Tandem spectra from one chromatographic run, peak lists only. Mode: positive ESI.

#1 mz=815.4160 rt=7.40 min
99.048/2 332.203/2 418.204/2 418.717/5 423.372/5 487.126/2 499.241/2 587.263/3 587.750/2 639.378/2 647.399/2 735.957/2 798.543/2 815.424/100

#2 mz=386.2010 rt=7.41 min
93.064/8 111.055/11 116.068/16 141.100/21 193.121/12 296.198/61 297.037/14 297.185/85 315.193/100 315.205/37 316.196/37 343.144/9 346.203/10 371.245/10

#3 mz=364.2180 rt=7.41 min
107.086/12 121.062/7 131.088/13 143.087/7 147.118/14 149.100/14 149.132/9 159.117/16 173.134/7 221.160/7 257.190/15 275.200/100 276.205/10 276.221/7

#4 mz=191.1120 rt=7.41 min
79.053/59 91.051/40 91.057/100 93.070/97 105.071/93 107.087/76 119.085/60 121.064/93 121.072/42 131.087/84 133.068/44 135.080/46 149.101/42 151.054/99

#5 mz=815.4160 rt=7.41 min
149.144/11 241.081/8 333.220/6 375.042/11 418.202/7 473.243/6 559.254/7 578.251/7 578.745/9 587.258/32 640.373/7 728.429/16 735.938/10 815.412/100

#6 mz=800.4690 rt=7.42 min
173.136/24 423.362/24 424.366/56 425.366/53 426.374/59 441.379/35 442.380/100 443.363/31 443.387/73 444.385/58 584.397/24 602.413/27 768.367/32 782.299/24

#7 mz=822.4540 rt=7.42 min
137.065/3 275.093/3 370.266/2 509.350/3 511.151/3 555.069/2 653.345/2 702.877/3 770.341/4 804.239/3 805.618/3 806.359/2 815.332/2 822.458/100

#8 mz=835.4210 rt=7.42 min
377.045/4 478.251/4 525.135/2 613.347/2 615.373/3 644.399/3 692.229/2 761.877/2 787.811/6 817.900/3 818.439/3 827.302/3 827.442/3 835.429/100

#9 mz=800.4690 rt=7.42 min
205.169/34 423.365/93 424.374/56 425.367/49 425.396/65 426.377/66 442.371/61 443.373/46 444.389/34 495.087/32 658.363/50 684.380/36 767.277/61 800.469/100

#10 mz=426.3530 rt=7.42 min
95.085/60 107.086/78 123.117/54 134.108/45 135.117/100 137.132/64 149.134/89 150.140/50 161.133/83 178.168/68 204.183/86 218.203/55 229.199/49 258.231/57

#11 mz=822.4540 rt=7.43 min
186.085/4 325.124/4 375.099/5 423.086/3 445.207/4 477.108/4 511.164/5 556.304/8 621.139/4 650.953/3 708.352/6 779.393/4 799.815/4 822.466/100

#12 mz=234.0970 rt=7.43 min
91.062/15 95.087/17 105.073/39 117.062/14 119.089/21 134.055/12 150.093/14 177.061/12 178.130/17 192.089/48 193.091/55 206.097/100 207.103/25 218.097/19

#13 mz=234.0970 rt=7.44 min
77.035/8 91.056/15 107.072/12 108.087/8 134.093/11 145.108/16 165.072/8 192.086/14 195.013/10 206.100/100 207.102/14 218.099/11 220.120/12 232.113/8

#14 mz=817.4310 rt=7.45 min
217.029/1 261.055/1 355.139/1 364.121/1 375.049/1 620.455/1 641.394/3 698.839/1 711.757/1 730.147/1 773.996/1 798.446/1 799.498/1 817.436/100

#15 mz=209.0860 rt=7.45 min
77.039/6 80.031/6 83.049/10 84.959/15 121.081/8 141.073/7 179.106/75 180.107/8 181.078/7 193.118/7 193.128/18 194.096/21 194.131/100 195.133/24

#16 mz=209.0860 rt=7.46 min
84.964/26 95.089/25 165.068/28 179.090/31 179.106/100 180.117/29 193.127/15 194.085/25 194.095/53 194.128/79 194.137/71 195.104/72 195.137/31 207.095/24

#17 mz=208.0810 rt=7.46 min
77.047/6 84.961/100 107.050/4 152.063/3 165.067/7 178.073/5 179.092/3 179.108/18 191.072/3 192.080/5 193.089/38 194.086/3 194.131/38 206.094/5

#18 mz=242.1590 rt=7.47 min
56.059/10 185.116/10 186.135/11 195.109/12 198.125/11 199.137/100 200.137/14 210.135/11 212.142/17 213.160/23 226.080/38 227.076/18 227.087/54 227.170/45

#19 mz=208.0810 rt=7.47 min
77.048/3 79.053/3 84.960/100 111.072/4 113.987/6 121.108/3 152.063/5 165.075/6 179.107/3 192.073/4 192.084/6 193.079/6 193.090/28 194.131/19

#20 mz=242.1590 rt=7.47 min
171.095/22 171.107/26 184.110/28 184.120/31 186.094/22 186.115/27 198.131/45 199.131/75 199.140/100 199.150/55 200.143/25 209.120/28 213.161/31 227.068/22

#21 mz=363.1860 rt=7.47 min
67.060/61 131.086/64 159.119/63 183.093/62 226.131/51 262.163/87 275.192/57 281.148/78 301.210/82 317.212/64 317.223/44 345.199/68 345.211/100 346.219/74

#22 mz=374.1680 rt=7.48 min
95.090/39 119.094/27 123.049/28 128.155/28 145.103/35 163.085/36 167.074/30 206.103/47 249.091/31 292.225/28 317.169/100 333.163/33 333.184/54 356.251/33

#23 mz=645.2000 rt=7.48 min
149.022/89 157.050/73 189.178/54 225.119/51 265.113/69 287.198/56 335.106/100 399.682/77 418.167/74 451.978/71 453.160/56 522.163/73 627.807/84 628.310/89

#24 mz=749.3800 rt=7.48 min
265.114/51 341.218/63 366.167/67 466.168/79 471.165/54 485.317/88 527.755/51 574.268/60 585.312/65 592.321/54 593.114/60 665.209/100 665.819/51 675.124/56

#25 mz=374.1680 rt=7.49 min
173.142/93 179.076/70 191.186/54 245.150/92 246.161/64 255.031/51 299.157/100 314.198/54 317.165/62 317.178/74 333.157/65 333.169/69 333.185/52 333.201/49

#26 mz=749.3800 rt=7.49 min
463.191/2 490.925/3 494.237/3 521.261/2 570.192/3 584.261/3 595.739/2 603.408/4 621.140/3 622.153/2 628.191/3 686.317/5 690.402/3 749.390/100

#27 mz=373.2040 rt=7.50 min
95.091/8 109.065/16 109.103/8 155.035/12 179.040/8 181.031/5 203.085/7 216.120/7 287.188/6 295.106/6 333.170/8 355.222/8 356.254/6 373.201/100

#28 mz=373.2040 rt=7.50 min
107.085/13 131.056/11 174.117/12 199.147/16 228.123/11 228.136/11 314.223/14 332.184/12 333.169/14 352.182/19 355.221/49 356.215/12 356.274/29 373.209/100

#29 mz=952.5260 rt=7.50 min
215.183/2 379.088/2 399.774/2 463.185/5 491.289/2 525.143/3 678.868/2 705.178/2 712.472/2 783.324/2 818.426/2 879.248/3 935.406/2 952.522/100

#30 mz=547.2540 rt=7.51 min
108.081/69 124.126/100 169.102/63 221.133/57 277.217/62 284.224/63 309.151/99 337.262/77 381.048/99 392.806/82 412.335/60 461.719/65 507.143/56 507.314/57

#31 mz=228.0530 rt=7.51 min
109.102/9 123.124/6 172.078/24 185.043/8 186.087/7 186.097/7 198.091/8 200.104/12 210.128/5 212.056/17 212.105/6 213.062/100 213.115/7 214.065/10

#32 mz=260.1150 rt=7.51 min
91.054/4 95.086/3 145.100/4 146.104/6 166.980/7 174.134/6 191.073/4 205.090/4 216.090/5 228.104/4 244.103/8 244.113/35 245.121/100 246.122/5

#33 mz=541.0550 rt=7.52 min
152.120/21 153.091/23 205.166/33 240.038/26 240.048/55 273.030/64 301.002/26 301.018/100 331.034/21 336.212/21 341.221/22 352.182/24 401.123/22 439.254/23

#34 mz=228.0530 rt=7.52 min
91.058/10 109.103/16 123.119/24 168.089/8 172.073/23 172.085/20 195.115/9 198.091/10 200.107/46 210.128/9 212.054/14 213.059/100 214.058/9 226.072/12

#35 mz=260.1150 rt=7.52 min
119.091/7 136.859/4 148.116/4 161.115/4 163.134/3 166.995/3 178.070/6 191.082/12 216.082/5 218.100/5 244.107/9 244.119/25 245.120/100 246.127/14

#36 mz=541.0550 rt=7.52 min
91.054/27 240.036/67 240.045/86 301.015/100 302.021/36 302.031/45 334.993/49 409.671/32 441.799/34 442.273/56 461.295/27 475.780/32 476.263/41 524.226/27

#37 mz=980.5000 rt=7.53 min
429.095/2 501.281/2 530.004/2 583.192/4 670.423/2 694.382/4 830.405/3 890.934/2 893.094/2 948.982/2 964.751/3 969.808/3 973.451/3 980.493/100

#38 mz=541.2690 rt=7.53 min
201.010/23 210.089/19 216.044/34 271.098/26 303.136/18 314.108/20 361.087/23 454.309/49 496.197/24 501.277/20 506.278/20 512.279/57 525.286/31 541.262/100

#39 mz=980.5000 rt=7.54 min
245.117/4 379.252/7 384.833/3 409.200/3 465.301/8 467.990/5 516.116/4 659.281/3 672.367/4 881.347/3 918.665/4 944.282/3 962.431/3 980.486/100

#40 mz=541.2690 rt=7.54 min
194.037/15 207.076/27 215.067/15 260.140/21 294.255/18 295.165/17 299.221/34 300.017/29 302.026/27 324.162/19 369.185/23 461.168/15 501.218/22 541.272/100

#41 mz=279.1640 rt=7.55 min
91.053/4 93.069/3 95.086/3 105.071/3 107.084/5 121.106/3 123.086/3 131.086/5 141.069/3 145.102/6 159.120/6 173.055/5 201.046/100 202.048/7

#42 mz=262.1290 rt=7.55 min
119.087/15 134.103/23 138.062/12 145.093/12 170.100/13 189.077/12 191.075/100 191.089/15 192.082/35 222.175/22 232.107/29 232.118/24 233.119/24 247.137/48

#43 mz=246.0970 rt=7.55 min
83.088/4 124.087/6 185.090/2 217.084/3 217.094/4 223.103/2 228.243/6 230.095/30 230.110/10 231.105/100 232.103/3 232.111/7

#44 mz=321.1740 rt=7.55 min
123.083/71 125.064/51 127.135/81 164.877/51 167.115/66 180.124/54 185.107/63 194.144/58 223.113/57 240.172/52 249.005/56 280.202/58 303.243/100 307.094/68

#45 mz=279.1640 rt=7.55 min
91.054/6 93.069/3 97.072/4 105.071/4 107.086/4 109.068/3 119.087/8 121.066/4 131.083/3 131.092/5 133.103/4 145.098/5 201.047/100 202.050/9

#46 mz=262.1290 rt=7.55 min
107.089/9 124.043/11 138.055/11 178.074/10 185.101/7 190.077/13 191.077/100 192.109/11 204.086/10 219.108/7 232.110/11 232.125/11 246.130/17 247.134/12

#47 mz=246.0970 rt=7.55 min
124.086/15 124.092/16 145.068/10 175.100/8 180.876/9 215.085/13 217.078/9 217.086/15 217.094/22 230.085/15 230.100/62 231.100/100 231.110/77 232.113/19

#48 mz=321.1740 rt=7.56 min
93.075/100 107.089/65 122.073/33 149.059/34 167.120/76 195.894/56 226.111/32 262.126/40 265.126/33 275.199/54 280.202/44 291.065/57 303.245/99 304.251/40

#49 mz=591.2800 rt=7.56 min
149.022/37 391.203/64 421.124/36 427.333/100 441.192/32 446.239/98 456.271/31 462.351/52 475.223/93 531.218/30 535.090/65 545.176/56 571.040/32 573.358/34

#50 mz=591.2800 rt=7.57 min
149.028/62 191.120/64 209.118/58 217.061/78 230.117/52 246.168/74 255.082/100 286.173/99 373.091/62 456.163/55 475.349/64 513.300/58 551.137/61 556.253/64

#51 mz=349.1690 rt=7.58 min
163.071/9 163.080/4 185.128/5 193.082/25 203.100/8 257.270/5 263.140/7 267.127/5 273.147/13 291.158/100 292.158/10 309.168/4 313.180/5 331.185/8

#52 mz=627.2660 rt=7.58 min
249.270/15 287.134/22 287.149/28 288.148/16 309.132/26 458.172/55 459.167/28 473.208/15 474.194/18 504.219/97 505.214/23 505.229/16 506.232/100 595.254/87

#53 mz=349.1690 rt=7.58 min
162.056/4 163.076/16 193.084/26 249.144/5 273.137/5 273.150/7 278.167/5 291.158/100 292.158/10 292.172/7 309.102/4 331.181/10 331.201/10 332.194/5

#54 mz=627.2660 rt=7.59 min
204.069/13 287.141/22 309.122/13 337.110/14 458.167/51 459.185/14 490.199/30 504.217/100 505.222/22 506.224/18 573.786/14 595.254/55 596.246/16 596.265/18

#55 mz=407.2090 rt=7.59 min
55.056/28 109.102/24 119.089/26 123.122/25 133.101/32 156.043/48 171.048/25 202.052/100 248.112/48 263.113/25 325.178/30 362.279/24 364.255/25 407.215/29

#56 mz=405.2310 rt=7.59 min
105.036/8 173.107/7 175.146/7 175.158/9 209.077/10 223.130/8 265.210/13 268.159/8 277.103/8 317.212/10 347.186/13 373.171/8 388.189/10 405.228/100

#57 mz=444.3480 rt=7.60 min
93.071/40 130.126/38 135.116/50 187.085/51 235.104/44 300.222/100 316.188/36 317.174/54 327.146/42 380.219/43 385.237/44 403.155/36 405.254/55 426.322/36

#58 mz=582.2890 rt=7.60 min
207.063/33 217.135/30 283.094/27 303.198/30 379.203/64 393.354/42 480.703/31 481.089/36 525.426/31 542.251/29 543.148/100 553.288/52 554.280/30 565.190/57

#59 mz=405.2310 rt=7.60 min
107.092/100 112.123/36 134.102/33 137.079/37 158.072/51 173.137/36 215.147/33 243.145/42 295.237/36 317.202/45 347.265/37 349.003/33 387.220/41 387.246/65

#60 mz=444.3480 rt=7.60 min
123.114/100 157.103/87 177.168/78 180.111/91 206.155/60 219.031/78 229.245/73 238.219/91 266.113/76 273.152/85 313.245/67 345.168/67 374.898/65 385.232/75

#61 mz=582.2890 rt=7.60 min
175.154/77 189.134/73 221.135/94 306.148/72 316.205/91 335.239/69 351.212/66 419.294/80 501.114/92 502.196/100 543.157/91 546.352/78 553.292/88 565.444/89

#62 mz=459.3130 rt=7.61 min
95.086/16 100.112/16 219.180/13 248.025/25 331.193/16 335.049/17 339.237/13 359.103/15 362.273/29 368.159/14 398.267/14 411.321/15 414.194/13 441.337/100

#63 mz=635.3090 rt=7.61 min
255.127/53 267.167/54 336.287/50 349.130/37 438.210/39 439.358/64 440.367/91 441.361/100 441.376/52 491.236/43 505.275/34 546.287/40 575.313/37 590.247/41

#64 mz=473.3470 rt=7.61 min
89.061/38 125.132/19 127.068/20 144.996/33 255.193/22 289.216/25 341.111/26 355.203/26 363.305/21 374.309/28 437.231/20 437.268/20 455.260/24 473.341/100

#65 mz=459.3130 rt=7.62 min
139.077/37 140.112/28 215.003/51 244.036/29 267.219/40 331.179/31 414.311/29 419.200/39 424.213/36 425.102/29 441.262/38 441.348/71 442.336/99 459.317/100

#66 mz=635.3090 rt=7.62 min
83.089/36 89.063/100 99.984/37 147.124/33 243.187/34 262.095/38 405.015/26 406.145/25 441.363/88 441.387/26 442.366/51 460.703/30 503.305/33 553.125/66

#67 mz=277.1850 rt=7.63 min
79.053/43 79.058/24 81.069/37 91.054/100 93.070/69 95.086/49 105.073/44 107.089/30 121.104/28 131.088/25 133.107/27 135.115/28 201.046/30 263.169/26

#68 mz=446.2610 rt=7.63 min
353.245/3 371.250/2 428.277/100 429.280/22

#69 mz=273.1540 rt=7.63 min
91.060/76 96.061/47 105.067/60 109.070/79 115.058/44 133.104/72 137.096/65 143.085/42 145.104/100 147.087/68 161.133/60 213.126/48 217.042/41 232.170/49

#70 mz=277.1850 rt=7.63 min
77.043/33 79.052/21 79.057/20 81.072/17 91.056/55 93.071/100 105.069/36 107.084/35 107.091/50 121.101/40 121.107/17 149.126/18 201.048/74 263.171/19

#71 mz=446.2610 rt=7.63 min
353.246/4 371.254/2 428.277/100 429.281/19

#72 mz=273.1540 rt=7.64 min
88.078/38 91.054/50 105.068/30 105.076/58 107.086/37 109.066/33 109.108/52 117.069/29 135.084/100 137.098/36 159.081/34 159.116/34 182.111/43 244.114/42

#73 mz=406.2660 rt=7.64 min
95.086/4 107.086/4 109.103/4 119.086/4 133.102/4 161.133/4 175.148/4 191.142/3 303.269/52 304.274/6 313.255/3 331.263/100 332.267/18 332.281/5

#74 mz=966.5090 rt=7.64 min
231.181/1 422.273/1 966.500/100

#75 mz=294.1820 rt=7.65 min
91.053/4 91.060/5 107.088/4 110.061/16 124.076/9 136.076/100 137.074/3 137.080/5 160.083/4 164.108/4 248.202/31 250.157/4 276.191/5 279.199/6

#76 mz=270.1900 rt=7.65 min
109.053/10 129.068/13 131.076/10 172.114/11 199.137/15 199.145/14 212.147/15 213.153/100 214.154/11 215.150/10 227.164/30 227.185/16 240.191/15 252.172/29

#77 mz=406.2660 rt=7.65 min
95.088/4 123.084/3 135.116/3 147.117/4 149.135/3 161.133/6 175.147/4 191.144/3 203.187/3 303.268/51 304.271/10 331.264/100 332.265/17 332.278/5

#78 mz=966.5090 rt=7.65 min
217.203/1 309.131/1 327.285/1 413.238/1 423.360/2 501.324/1 549.211/1 697.592/1 835.484/1 852.330/1 855.206/1 875.289/1 966.503/100

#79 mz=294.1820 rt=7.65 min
81.073/3 105.076/2 110.059/9 110.066/4 124.074/9 124.083/5 136.076/100 137.080/7 150.090/4 164.106/7 178.127/4 248.200/26 249.209/4 276.198/10

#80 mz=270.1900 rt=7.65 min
171.104/16 172.107/28 182.114/15 185.129/13 197.136/15 198.119/15 198.130/15 200.146/21 212.144/51 213.153/100 213.166/17 226.162/40 252.173/25 254.194/22

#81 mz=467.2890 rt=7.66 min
133.099/46 163.142/58 175.149/100 189.161/84 189.168/43 241.199/63 255.089/52 281.104/80 291.200/49 295.116/77 305.178/67 390.289/54 421.325/58 425.180/62

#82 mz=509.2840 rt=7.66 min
111.080/39 139.113/33 173.145/85 243.118/36 263.086/40 285.124/82 293.076/39 335.025/71 348.266/88 429.278/34 468.279/42 469.299/70 490.231/100 492.285/37

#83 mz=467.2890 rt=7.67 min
133.111/94 135.081/56 199.152/70 281.104/69 341.252/94 345.092/84 394.101/61 403.293/74 421.312/82 425.271/100 427.233/64 431.294/74 449.281/61 449.303/61

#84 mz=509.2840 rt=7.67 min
179.082/33 189.132/38 237.119/26 258.040/40 262.142/28 265.124/37 295.167/45 407.326/26 427.237/31 465.184/30 470.220/30 481.297/26 490.227/100 492.285/38

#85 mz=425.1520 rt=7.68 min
113.064/35 125.107/49 156.966/35 175.147/35 177.162/57 189.164/68 205.155/36 255.057/100 257.229/39 281.116/45 365.297/49 384.190/58 397.071/91 407.243/51

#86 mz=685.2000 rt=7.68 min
100.116/42 140.068/63 247.103/87 267.136/70 321.166/60 343.122/81 356.783/69 397.320/100 454.314/40 546.712/40 578.363/42 604.156/42 639.266/42 667.211/64

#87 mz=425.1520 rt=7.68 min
91.061/94 95.084/58 121.105/67 129.057/60 135.114/42 186.148/44 206.198/47 229.055/44 243.185/48 271.246/46 307.154/100 351.132/95 399.896/40 407.369/69

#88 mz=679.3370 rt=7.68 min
133.095/10 155.117/3 157.054/3 288.148/5 347.097/4 362.184/5 404.209/3 408.181/4 486.277/5 511.607/3 516.227/3 597.306/4 643.147/3 679.333/100

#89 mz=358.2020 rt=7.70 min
109.067/8 122.073/10 125.064/11 129.020/100 139.003/34 157.013/9 166.132/8 183.025/8 185.083/12 187.077/21 237.123/10 249.102/9 302.182/15 341.228/9

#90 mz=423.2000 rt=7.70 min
81.069/52 205.161/74 207.109/48 217.210/67 261.151/59 282.156/51 283.173/55 300.206/52 337.125/100 352.158/52 366.171/75 370.322/62 402.920/82 405.349/53

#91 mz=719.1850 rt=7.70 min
73.072/52 182.099/43 229.050/77 229.063/50 281.180/44 424.685/83 586.047/100 605.511/69 618.119/39 640.378/40 645.863/54 676.368/67 701.432/57 702.346/47

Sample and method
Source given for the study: cover crops
Preparation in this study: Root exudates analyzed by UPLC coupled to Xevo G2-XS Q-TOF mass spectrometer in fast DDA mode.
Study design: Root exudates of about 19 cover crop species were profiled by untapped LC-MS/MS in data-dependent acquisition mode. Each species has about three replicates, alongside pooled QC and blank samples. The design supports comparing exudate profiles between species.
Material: root exudate
Study: CoverCrop RootExudates LCMS/MS DDA
Repository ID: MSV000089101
